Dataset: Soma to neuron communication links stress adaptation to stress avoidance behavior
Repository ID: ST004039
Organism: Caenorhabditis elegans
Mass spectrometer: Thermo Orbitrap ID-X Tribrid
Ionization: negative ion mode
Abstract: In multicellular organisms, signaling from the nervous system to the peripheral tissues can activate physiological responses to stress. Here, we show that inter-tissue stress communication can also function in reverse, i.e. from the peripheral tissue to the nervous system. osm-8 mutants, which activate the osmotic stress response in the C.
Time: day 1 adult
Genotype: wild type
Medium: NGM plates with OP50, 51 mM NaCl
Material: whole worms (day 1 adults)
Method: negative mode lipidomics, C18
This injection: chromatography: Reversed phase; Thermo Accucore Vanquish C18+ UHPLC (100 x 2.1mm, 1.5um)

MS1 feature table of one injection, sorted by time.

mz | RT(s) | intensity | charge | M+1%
981.775 | 1204 | 4.7e4 | - | -
341.269 | 1206 | 4.9e4 | - | -
521.530 | 1208 | 6.6e4 | 1 | 39
1003.816 | 1208 | 6.3e4 | - | -
948.692 | 1208 | 5.0e4 | 1 | 81
992.803 | 1209 | 4.6e5 | 1 | 67
961.805 | 1209 | 1.8e5 | 1 | 54
507.514 | 1209 | 1.5e5 | - | -
751.645 | 1209 | 8.1e4 | - | -
299.259 | 1209 | 7.2e4 | - | -
829.691 | 1209 | 6.3e4 | - | -
391.314 | 1209 | 5.5e4 | - | -
258.023 | 1209 | 5.4e4 | - | -
782.723 | 1211 | 1.7e5 | 1 | 57
369.283 | 1211 | 1.2e5 | - | -
537.346 | 1211 | 1.1e5 | - | -
971.789 | 1211 | 1.0e5 | 1 | 47
955.759 | 1211 | 8.5e4 | - | -
968.802 | 1211 | 7.6e4 | - | -
283.274 | 1211 | 6.8e4 | - | -
962.707 | 1211 | 6.4e4 | 1 | 51
881.722 | 1212 | 4.7e4 | 1 | 62
1010.813 | 1214 | 3.3e5 | 1 | 68
1018.818 | 1214 | 1.3e5 | 1 | 83
263.950 | 1214 | 1.1e5 | - | -
893.720 | 1214 | 8.8e4 | 1 | 53
257.240 | 1214 | 7.3e4 | - | -
399.329 | 1214 | 5.9e4 | - | -
975.710 | 1214 | 5.5e4 | - | -
924.692 | 1214 | 4.7e4 | - | -
994.818 | 1215 | 4.2e5 | 1 | 62
881.475 | 1215 | 4.1e5 | - | -
980.803 | 1215 | 2.9e5 | 1 | 79
940.515 | 1215 | 2.7e5 | - | -
775.612 | 1215 | 1.8e5 | 1 | 56
290.969 | 1215 | 1.6e5 | - | -
463.328 | 1215 | 1.2e5 | - | -
311.186 | 1215 | 1.2e5 | - | -
311.295 | 1215 | 1.1e5 | 1 | 22
271.191 | 1215 | 8.8e4 | - | -
